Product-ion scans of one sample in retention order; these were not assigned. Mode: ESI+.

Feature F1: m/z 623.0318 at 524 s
strong (>30%): 540.003 623.031 477.985 558.015
medium (5-30%): 393.963 475.989 455.982 413.970 415.966 331.943 351.950 541.006 289.930 457.978
weak (<5%): 353.946 269.923 333.939 373.955 290.914 287.934 395.958 291.926

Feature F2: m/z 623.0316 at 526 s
strong (>30%): 540.004 623.031 477.985 558.015
medium (5-30%): 475.990 393.963 455.983 413.971 415.966 331.944 351.950 541.006 289.931 457.979 290.916 269.923
weak (<5%): 329.947 353.947 291.926 395.960 478.984 333.939

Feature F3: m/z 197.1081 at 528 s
strong (>30%): 132.932 150.944 72.901 142.927
medium (5-30%): 98.944 154.049 98.029 90.915 111.954 70.924 116.941 70.029 155.949 113.920 116.957 124.084 153.042 197.108 173.964 169.111 152.947 130.934

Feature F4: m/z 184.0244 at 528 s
strong (>30%): 118.990 100.977 137.003
medium (5-30%): 82.964 110.974 120.989 119.992 102.976 142.010 101.979 123.997 138.005 139.001
weak (<5%): 160.022 111.976

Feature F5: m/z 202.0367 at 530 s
strong (>30%): 118.991 100.977 98.944 137.003
medium (5-30%): 119.993 82.964 116.956 110.973 101.979 120.988 134.969 102.976 179.021 161.004 142.007
weak (<5%): 123.997 180.018 71.916 138.003 118.938 132.931 111.976

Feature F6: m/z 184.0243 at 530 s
strong (>30%): 118.990 100.977 137.003
medium (5-30%): 82.964 110.975 142.009 119.992 120.989 102.976 101.979 138.006
weak (<5%): 139.000 123.997 160.021

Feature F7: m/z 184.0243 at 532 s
strong (>30%): 118.991 100.978 137.003
medium (5-30%): 82.964 110.974 120.988 102.975 119.991 139.002 101.979 142.009
weak (<5%): 138.005 123.996 160.021

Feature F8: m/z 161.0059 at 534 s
strong (>30%): 118.991 100.978 137.003
medium (5-30%): 98.944 110.975 82.964 120.985 119.991 101.977
weak (<5%): 138.008 102.977

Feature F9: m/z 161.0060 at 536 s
strong (>30%): 118.990 100.977 137.003
medium (5-30%): 82.964 110.974 116.958 98.943 119.993 120.988 134.969
weak (<5%): 102.974 138.986

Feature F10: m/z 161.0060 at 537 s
strong (>30%): 118.990 100.977 137.003 82.964
medium (5-30%): 110.974 119.992 120.989 98.944 102.977 138.998 116.958 138.005
weak (<5%): 133.009

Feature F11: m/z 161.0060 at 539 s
strong (>30%): 100.977 118.990 137.003
medium (5-30%): 82.964 98.944 120.988 110.975 119.992 102.974 138.006 142.008
weak (<5%): 101.980

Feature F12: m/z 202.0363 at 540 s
strong (>30%): 118.990 100.977 137.003
medium (5-30%): 119.991 82.964 101.978 138.005 110.975 98.943 116.957 120.990
weak (<5%): 142.009 161.005 139.001 111.975 134.971 84.962 159.026 179.016 83.963 123.995 102.977

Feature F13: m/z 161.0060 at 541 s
strong (>30%): 118.990 100.978 137.004
medium (5-30%): 82.964 119.991 110.976 138.005 102.975 101.978 120.988 98.945 139.001
weak (<5%): 134.969

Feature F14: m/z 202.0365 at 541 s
strong (>30%): 118.990 100.977 137.003
medium (5-30%): 119.992 82.964 138.005 101.978 98.944 110.974 120.989
weak (<5%): 102.977 142.010 116.958 161.005 139.002 123.997 179.021 118.938 83.966

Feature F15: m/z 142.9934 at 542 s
strong (>30%): 118.991 100.978 137.003
medium (5-30%): 82.964 110.973 101.979 119.992 120.989 102.975 139.001 138.005
weak (<5%): 84.960

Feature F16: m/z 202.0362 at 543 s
strong (>30%): 118.990 100.977 137.003
medium (5-30%): 82.965 119.992 101.978 110.975 120.988 98.944 138.004 102.976
weak (<5%): 83.965 139.000 134.970 179.019 161.006 111.976 116.957 123.996

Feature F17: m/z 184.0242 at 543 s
strong (>30%): 118.991 100.977 137.003
medium (5-30%): 82.964 110.975 120.989 119.992 139.002 101.979 142.009 102.976
weak (<5%): 123.996 138.004 160.022

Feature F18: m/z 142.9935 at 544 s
strong (>30%): 118.990 100.978 137.003
medium (5-30%): 110.974 82.965 120.988 101.978 119.992 83.964 138.999
weak (<5%): 138.004 102.980 67.897

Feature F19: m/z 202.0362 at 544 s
strong (>30%): 118.991 100.978 137.003
medium (5-30%): 119.991 101.978 82.964 138.004 98.944 110.974 120.988 116.958 102.975
weak (<5%): 161.005 179.019 142.008 139.002 160.024 111.975 83.966 123.996

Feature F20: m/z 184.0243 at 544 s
strong (>30%): 118.991 100.977 137.003
medium (5-30%): 82.964 110.974 120.989 119.992 102.976 142.009 101.979 139.002 138.005
weak (<5%): 123.997 160.022

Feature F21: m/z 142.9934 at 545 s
strong (>30%): 118.991 100.978 137.003 110.974
medium (5-30%): 82.964 119.992 102.976 120.992 138.004 101.979 112.972
weak (<5%): 139.001 67.898

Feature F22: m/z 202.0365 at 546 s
strong (>30%): 118.990 100.978 137.003
medium (5-30%): 119.991 82.965 138.005 98.944 101.978 110.974 120.988
weak (<5%): 102.976 179.018 161.006 139.003 134.970 123.996 116.958 142.993 160.021 142.010

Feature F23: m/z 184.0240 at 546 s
strong (>30%): 118.990 100.977 137.003
medium (5-30%): 82.964 110.974 119.992 120.989 142.009 102.975 138.005 139.001 101.979
weak (<5%): 160.021 123.997 111.975

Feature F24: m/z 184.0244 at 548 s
strong (>30%): 118.991 100.977 137.003
medium (5-30%): 82.964 110.974 119.992 120.989 101.979 142.010 102.976 138.005 139.001
weak (<5%): 123.997 160.022

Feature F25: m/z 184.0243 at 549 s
strong (>30%): 118.990 100.977 137.003
medium (5-30%): 82.964 110.974 120.989 119.992 101.979 142.009 102.976 139.001 138.005
weak (<5%): 123.996 160.022

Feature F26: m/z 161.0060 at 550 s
strong (>30%): 118.990 100.978 137.003
medium (5-30%): 82.964 110.974 98.945 119.991 101.979 120.988 116.957 138.003 102.975
weak (<5%): 83.966 71.917 139.003 111.977 84.963

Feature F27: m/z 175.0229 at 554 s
strong (>30%): 118.989 100.977 137.004 114.995 98.944 133.007
medium (5-30%): 84.979 102.993 151.021 119.993 82.965 134.970 101.979 110.975 116.958 121.008 112.980 102.974 120.990 150.942 84.962 149.950

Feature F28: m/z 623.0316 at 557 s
strong (>30%): 540.004 623.031 477.985 558.015
medium (5-30%): 393.963 475.988 455.982 413.970 415.965 331.943 541.005 351.950 289.929 457.978 373.955
weak (<5%): 290.914 287.934 395.958 291.925 353.946 329.947 269.922

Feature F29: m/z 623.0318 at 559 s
strong (>30%): 540.004 623.031 477.985 558.014
medium (5-30%): 475.989 393.963 455.982 413.969 415.966 331.943 541.006 351.950 289.930 457.979
weak (<5%): 353.946 269.923 329.947 291.925 478.986 125.964 290.914 287.935

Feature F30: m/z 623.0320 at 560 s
strong (>30%): 540.004 623.031 477.985 558.015
medium (5-30%): 475.989 393.963 455.982 413.970 415.966 331.943 541.006 351.949 289.930 457.979 269.923
weak (<5%): 395.960 290.914 287.934 373.956 353.947 333.939 329.948

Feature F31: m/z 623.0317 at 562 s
strong (>30%): 540.004 623.031 477.985 558.015
medium (5-30%): 393.963 475.989 455.982 413.970 415.965 331.943 541.006 351.950 289.930 457.978
weak (<5%): 291.925 353.946 290.913 333.940 373.957

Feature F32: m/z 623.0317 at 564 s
strong (>30%): 540.004 623.031 477.985 558.015
medium (5-30%): 475.989 393.963 455.983 413.969 415.965 331.944 541.006 351.951 289.930 457.978
weak (<5%): 353.946 290.915 329.948 269.924 478.984 373.956 125.964 395.959

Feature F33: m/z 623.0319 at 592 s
strong (>30%): 540.003 623.031 477.985 558.014
medium (5-30%): 393.963 475.989 455.982 415.965 413.970 331.943 541.005 351.950 289.930 457.979 395.958
weak (<5%): 287.935 353.947 269.922 373.955 291.926 290.914 329.947

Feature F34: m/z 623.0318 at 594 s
strong (>30%): 540.004 623.032 477.985 558.015
medium (5-30%): 393.962 475.989 455.982 413.970 415.966 331.943 351.950 541.006 289.930 457.978
weak (<5%): 269.923 290.915 373.955 353.947 291.925 287.935 329.947 395.959

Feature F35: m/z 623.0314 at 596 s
strong (>30%): 540.004 623.031 477.985 558.015
medium (5-30%): 393.963 475.990 455.982 413.970 415.967 331.943 541.006 351.951 289.930 457.977 353.946
weak (<5%): 287.934 373.956 329.947 269.922 333.939 290.915 291.925

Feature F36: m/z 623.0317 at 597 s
strong (>30%): 540.004 623.031 477.985 558.015
medium (5-30%): 393.963 475.989 455.982 413.970 331.943 415.966 541.006 351.950 289.930 457.978 353.946 269.923
weak (<5%): 291.925 373.956 333.938 287.934 329.947 395.959

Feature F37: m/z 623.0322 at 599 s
strong (>30%): 540.003 623.032 477.985 558.015
medium (5-30%): 393.963 475.989 455.983 413.970 415.966 331.943 351.950 541.006 457.979 289.930 290.914 269.922
weak (<5%): 333.938 373.956 291.927 287.934 329.947 395.959

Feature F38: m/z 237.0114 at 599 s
strong (>30%): 98.944 116.957
medium (5-30%): 152.945 134.970 154.885 115.936 154.908 134.932 196.897 136.895 136.928 162.993 144.930 192.860 138.992 170.957 190.930 130.975 120.978
weak (<5%): 172.920 150.946 210.870

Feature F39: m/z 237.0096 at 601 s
strong (>30%): 98.943 116.956
medium (5-30%): 134.969 150.946 134.931 152.943 154.882 136.895 152.983 190.928 154.908 130.973 154.937 169.871 71.915 170.956 196.897 130.903 136.927 141.943
weak (<5%): 138.991 176.945

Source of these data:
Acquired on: impact HD
Run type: pooled QC
Project: Human Skin Microbiome Isolates
